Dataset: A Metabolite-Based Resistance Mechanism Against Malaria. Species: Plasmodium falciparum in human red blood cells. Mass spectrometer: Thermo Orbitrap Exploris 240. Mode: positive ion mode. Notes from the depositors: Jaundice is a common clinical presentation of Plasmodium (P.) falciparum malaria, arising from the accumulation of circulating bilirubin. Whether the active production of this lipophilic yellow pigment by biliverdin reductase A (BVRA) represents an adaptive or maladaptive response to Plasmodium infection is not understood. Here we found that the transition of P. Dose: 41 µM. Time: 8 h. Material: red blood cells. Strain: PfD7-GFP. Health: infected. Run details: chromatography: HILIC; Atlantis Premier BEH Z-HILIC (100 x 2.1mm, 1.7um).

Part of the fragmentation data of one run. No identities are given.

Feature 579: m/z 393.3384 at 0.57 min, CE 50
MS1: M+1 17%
250.1573: 13 / 251.1666: 34 / 322.2533: 100 /
346.9106: 12

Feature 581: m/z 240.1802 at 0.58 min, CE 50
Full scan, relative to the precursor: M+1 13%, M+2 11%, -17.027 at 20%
100.7619: 81 / 145.2572: 100 / 152.6185: 86 /
176.4853: 84 / 209.8698: 85

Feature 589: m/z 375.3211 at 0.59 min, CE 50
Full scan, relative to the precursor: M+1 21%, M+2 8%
58.1312: 98 / 68.8759: 91 / 144.8696: 91 /
216.1276: 91 / 227.4660: 100

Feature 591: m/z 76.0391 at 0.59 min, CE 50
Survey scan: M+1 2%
53.7943: 45 / 76.0394: 100

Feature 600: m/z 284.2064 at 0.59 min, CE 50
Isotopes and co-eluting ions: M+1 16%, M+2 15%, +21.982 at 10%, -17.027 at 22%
52.1001: 78 / 73.8332: 85 / 89.8130: 76 /
95.2466: 100 / 247.2723: 86

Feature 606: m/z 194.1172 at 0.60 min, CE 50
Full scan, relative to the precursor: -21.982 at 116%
45.0448: 13 / 58.0651: 27 / 135.0444: 100 /
194.1180: 61

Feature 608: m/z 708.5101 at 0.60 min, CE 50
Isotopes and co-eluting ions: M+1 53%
96.9176: 9 / 127.1098: 10 / 140.8730: 9 /
185.0895: 10 / 193.7693: 11 / 222.8063: 10 /
251.0447: 20 / 327.0788: 86 / 339.9367: 11 /
383.1409: 58 / 439.2054: 65 / 495.2654: 100 /
551.3259: 99 / 607.3924: 40

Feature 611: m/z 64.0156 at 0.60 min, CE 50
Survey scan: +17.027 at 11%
41.5719: 75 / 42.3159: 78 / 42.8422: 83 /
42.9131: 90 / 44.1681: 86 / 44.9558: 69 /
46.7971: 76 / 47.0411: 75 / 47.5715: 100 /
47.5927: 76 / 47.9231: 76 / 48.4930: 79 /
48.9340: 71 / 49.8175: 96 / 50.2065: 76 /
50.8636: 81 / 53.3228: 73 / 54.1712: 74 /
54.2590: 74 / 54.8363: 76 / 55.9236: 80 /
57.3187: 81

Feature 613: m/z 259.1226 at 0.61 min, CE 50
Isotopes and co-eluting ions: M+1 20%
167.0733: 100 / 259.1258: 43

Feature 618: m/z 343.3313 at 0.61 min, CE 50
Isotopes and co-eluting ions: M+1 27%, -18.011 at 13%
58.3360: 93 / 63.4192: 78 / 71.0266: 100 /
159.3632: 83

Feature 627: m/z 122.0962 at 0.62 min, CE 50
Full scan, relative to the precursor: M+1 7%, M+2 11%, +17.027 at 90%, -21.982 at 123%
60.7748: 5 / 122.0963: 100

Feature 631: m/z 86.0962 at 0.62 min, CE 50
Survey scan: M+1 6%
60.8524: 49 / 86.0965: 100

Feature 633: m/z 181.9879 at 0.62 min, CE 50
44.4197: 100 / 46.5209: 72 / 59.8631: 76 /
62.4916: 74 / 77.4219: 85 / 139.2850: 78 /
169.5250: 76 / 170.0750: 72

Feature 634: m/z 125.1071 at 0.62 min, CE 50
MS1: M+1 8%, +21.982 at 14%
54.0386: 15 / 125.1067: 100

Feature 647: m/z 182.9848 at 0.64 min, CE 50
47.1478: 87 / 65.0813: 100 / 75.1025: 96 /
95.5746: 96 / 137.8577: 92 / 153.3291: 89

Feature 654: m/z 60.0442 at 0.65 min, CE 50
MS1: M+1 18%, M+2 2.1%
42.0337: 1 / 43.0178: 34 / 60.0443: 100

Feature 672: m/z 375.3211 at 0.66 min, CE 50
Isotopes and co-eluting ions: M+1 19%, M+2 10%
85.0668: 91 / 117.0689: 100 / 149.0692: 97 /
157.1308: 92

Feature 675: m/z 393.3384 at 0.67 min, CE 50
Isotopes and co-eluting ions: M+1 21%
250.1579: 13 / 251.1671: 18 / 322.2532: 100 /
366.2684: 13

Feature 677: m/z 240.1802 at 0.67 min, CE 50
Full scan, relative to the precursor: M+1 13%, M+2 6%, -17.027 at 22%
78.0684: 91 / 86.9668: 100 / 90.9348: 93 /
175.9929: 86

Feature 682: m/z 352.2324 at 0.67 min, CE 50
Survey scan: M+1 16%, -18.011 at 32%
62.5807: 82 / 80.6702: 80 / 87.3798: 100 /
93.8476: 75 / 144.3159: 94 / 208.1149: 92 /
267.3364: 85 / 330.0762: 87

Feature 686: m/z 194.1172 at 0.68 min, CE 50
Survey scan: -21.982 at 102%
58.0651: 24 / 107.0491: 27 / 135.0438: 100 /
194.1176: 49

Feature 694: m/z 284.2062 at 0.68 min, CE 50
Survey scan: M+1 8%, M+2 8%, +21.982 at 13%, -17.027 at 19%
89.0588: 79 / 113.0880: 99 / 196.0307: 92 /
264.1934: 100

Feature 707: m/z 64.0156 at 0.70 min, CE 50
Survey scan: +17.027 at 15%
45.3847: 98 / 46.3616: 100 / 56.0644: 94

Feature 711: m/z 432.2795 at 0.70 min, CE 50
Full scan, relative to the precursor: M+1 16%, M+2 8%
75.3722: 100 / 95.1156: 89 / 140.4323: 100 /
165.6456: 98 / 420.1899: 91

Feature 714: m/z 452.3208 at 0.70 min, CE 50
60.6494: 87 / 61.9257: 84 / 89.0597: 92 /
105.7943: 77 / 138.7322: 88 / 368.4773: 100

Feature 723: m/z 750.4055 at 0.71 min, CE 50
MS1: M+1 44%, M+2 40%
98.1201: 4 / 147.1167: 8 / 191.1441: 5 /
219.0940: 11 / 259.0746: 3 / 299.0264: 7 /
331.1462: 4 / 471.1523: 11 / 653.3127: 4 /
693.3489: 28 / 709.3790: 100 / 734.3699: 9 /
750.4034: 28

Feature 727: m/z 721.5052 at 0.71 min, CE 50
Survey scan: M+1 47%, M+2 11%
82.8088: 92 / 100.5160: 82 / 181.3406: 91 /
215.9296: 89 / 474.3613: 100

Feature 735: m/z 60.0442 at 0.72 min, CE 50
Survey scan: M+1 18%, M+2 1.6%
42.0337: 1 / 43.0178: 36 / 60.0443: 100

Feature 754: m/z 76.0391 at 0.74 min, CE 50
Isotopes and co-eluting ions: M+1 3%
76.0390: 100

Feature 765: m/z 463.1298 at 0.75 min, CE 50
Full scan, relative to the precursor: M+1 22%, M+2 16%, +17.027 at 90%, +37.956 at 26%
66.5748: 97 / 152.0695: 95 / 299.0641: 100

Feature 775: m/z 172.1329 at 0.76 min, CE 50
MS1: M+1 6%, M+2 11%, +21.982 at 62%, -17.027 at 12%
52.0301: 32 / 57.0699: 56 / 58.0733: 41 /
67.0542: 100 / 73.0281: 35 / 109.1013: 74

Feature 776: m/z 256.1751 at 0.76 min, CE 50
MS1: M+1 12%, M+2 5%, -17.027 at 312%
51.7754: 100

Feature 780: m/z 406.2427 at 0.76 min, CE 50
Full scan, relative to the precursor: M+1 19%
52.9171: 77 / 74.0962: 100 / 104.1328: 70 /
107.0867: 88

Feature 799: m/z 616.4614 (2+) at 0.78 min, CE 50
150.5229: 17 / 412.2057: 13 / 426.1445: 14 /
497.1468: 36 / 498.1493: 89 / 557.1619: 100 /
828.5057: 15 / 855.8586: 21

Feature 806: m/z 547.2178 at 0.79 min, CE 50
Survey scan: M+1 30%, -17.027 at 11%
144.0803: 70 / 165.8781: 30 / 172.0755: 74 /
187.0859: 68 / 188.9284: 33 / 189.1016: 58 /
215.0829: 51 / 229.0970: 100 / 255.1108: 42 /
257.0930: 84 / 275.8726: 32 / 295.1051: 35 /
341.1114: 76 / 446.9593: 37 / 467.2070: 53 /
493.4052: 35 / 511.1944: 60

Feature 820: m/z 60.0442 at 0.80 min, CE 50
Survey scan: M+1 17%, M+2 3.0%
42.0338: 1 / 43.0178: 35 / 60.0443: 100

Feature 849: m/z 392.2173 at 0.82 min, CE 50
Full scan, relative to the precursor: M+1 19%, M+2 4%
54.1111: 83 / 67.1356: 77 / 95.3260: 100 /
113.5176: 83 / 123.8160: 98 / 150.7980: 94 /
213.0626: 78 / 221.7613: 76

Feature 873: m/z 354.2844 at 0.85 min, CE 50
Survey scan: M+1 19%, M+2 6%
51.9127: 14 / 59.0490: 100 / 157.1238: 15 /
220.2430: 16 / 232.9590: 18 / 243.8080: 14 /
327.7140: 15 / 350.3209: 18

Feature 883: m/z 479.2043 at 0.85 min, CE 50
194.9383: 30 / 404.1608: 60 / 405.1685: 51 /
464.1825: 100 / 479.2091: 44

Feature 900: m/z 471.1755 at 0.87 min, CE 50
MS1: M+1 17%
185.9653: 31 / 237.1020: 49 / 266.1061: 46 /
299.1396: 100 / 325.1183: 98 / 371.1633: 41 /
411.1555: 46 / 429.1696: 49

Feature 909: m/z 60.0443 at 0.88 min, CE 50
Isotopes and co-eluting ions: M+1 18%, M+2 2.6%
42.0337: 1 / 43.0178: 36 / 60.0443: 100

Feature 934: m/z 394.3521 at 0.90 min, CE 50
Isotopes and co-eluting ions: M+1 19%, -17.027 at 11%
57.0699: 80 / 89.0596: 100 / 150.8598: 50 /
179.9432: 49 / 362.1412: 86

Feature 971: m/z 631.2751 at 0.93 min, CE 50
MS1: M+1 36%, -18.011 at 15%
227.1208: 14 / 240.0909: 13 / 255.1127: 32 /
299.1384: 100 / 431.6839: 14

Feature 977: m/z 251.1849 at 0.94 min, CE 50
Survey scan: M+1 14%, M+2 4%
59.0491: 100 / 120.0815: 10 / 139.0758: 8

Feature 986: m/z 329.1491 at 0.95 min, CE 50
71.0493: 91 / 89.0598: 85 / 108.1243: 59 /
202.0915: 75 / 255.1138: 100 / 329.1526: 83

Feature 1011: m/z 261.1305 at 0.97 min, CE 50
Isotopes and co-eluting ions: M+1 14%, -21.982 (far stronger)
51.3671: 10 / 77.2731: 8 / 83.3684: 8 /
92.7715: 7 / 234.8297: 7 / 261.1335: 100

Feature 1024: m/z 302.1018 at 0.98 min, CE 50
53.0394: 18 / 70.0084: 15 / 94.9940: 16 /
102.0918: 25 / 162.0544: 33 / 185.8274: 18 /
228.1021: 21 / 256.0935: 100 / 270.9583: 17

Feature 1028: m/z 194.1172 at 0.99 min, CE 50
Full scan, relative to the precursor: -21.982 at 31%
58.0650: 38 / 107.0494: 27 / 135.0438: 100 /
152.0710: 13 / 194.1176: 55

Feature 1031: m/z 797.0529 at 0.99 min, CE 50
400.1642: 44 / 467.1863: 53 / 538.2317: 41 /
553.3040: 64 / 654.3591: 100 / 656.3783: 37 /
767.4477: 78

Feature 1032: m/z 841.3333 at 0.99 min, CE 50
466.2725: 31 / 467.1924: 33 / 522.4890: 30 /
538.2271: 29 / 553.3120: 61 / 577.0095: 27 /
637.3224: 31 / 654.3570: 49 / 655.3473: 32 /
722.7909: 27 / 767.4460: 100 / 772.4189: 37 /
795.4067: 36

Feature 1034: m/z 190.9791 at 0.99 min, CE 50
73.3824: 33 / 95.6903: 32 / 105.9628: 100 /
124.3735: 33 / 148.9060: 38

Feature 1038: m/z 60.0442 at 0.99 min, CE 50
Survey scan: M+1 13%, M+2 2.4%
42.0337: 2 / 43.0178: 37 / 60.0443: 100

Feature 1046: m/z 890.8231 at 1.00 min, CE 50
445.2080: 40 / 524.2745: 33 / 553.3139: 74 /
611.9827: 35 / 652.3376: 39 / 654.3575: 74 /
723.4374: 42 / 767.4384: 100 / 840.4351: 44 /
866.5211: 69 / 867.5360: 45

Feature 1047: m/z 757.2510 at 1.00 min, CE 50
509.6061: 100 / 720.3779: 98

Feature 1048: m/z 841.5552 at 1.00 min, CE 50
400.1655: 40 / 415.2296: 33 / 553.3125: 59 /
569.3088: 41 / 637.3358: 59 / 654.3625: 67 /
655.3558: 42 / 734.4033: 34 / 767.4401: 100 /
768.4467: 52 / 818.6884: 57

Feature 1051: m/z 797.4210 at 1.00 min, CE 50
412.2289: 49 / 583.9520: 56 / 654.3593: 100 /
767.4386: 85

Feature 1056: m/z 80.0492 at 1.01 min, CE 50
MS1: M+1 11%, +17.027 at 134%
61.3539: 5 / 80.0494: 100

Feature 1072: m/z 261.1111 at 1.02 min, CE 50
75.8812: 80 / 110.0910: 79 / 243.0996: 100

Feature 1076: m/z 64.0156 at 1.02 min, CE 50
42.4944: 81 / 42.7639: 76 / 44.9448: 79 /
51.9784: 100 / 53.2025: 75

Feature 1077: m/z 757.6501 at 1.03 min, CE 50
426.7977: 100

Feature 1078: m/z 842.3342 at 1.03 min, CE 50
110.0714: 100 / 120.0812: 25 / 139.0993: 18 /
266.9125: 16 / 285.2025: 18

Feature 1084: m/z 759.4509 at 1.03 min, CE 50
84.0812: 79 / 100.1266: 75 / 110.0716: 100 /
259.7122: 68 / 353.0152: 81 / 447.5288: 76 /
728.7115: 78

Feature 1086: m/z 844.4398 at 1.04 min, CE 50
110.0716: 100 / 145.8079: 67
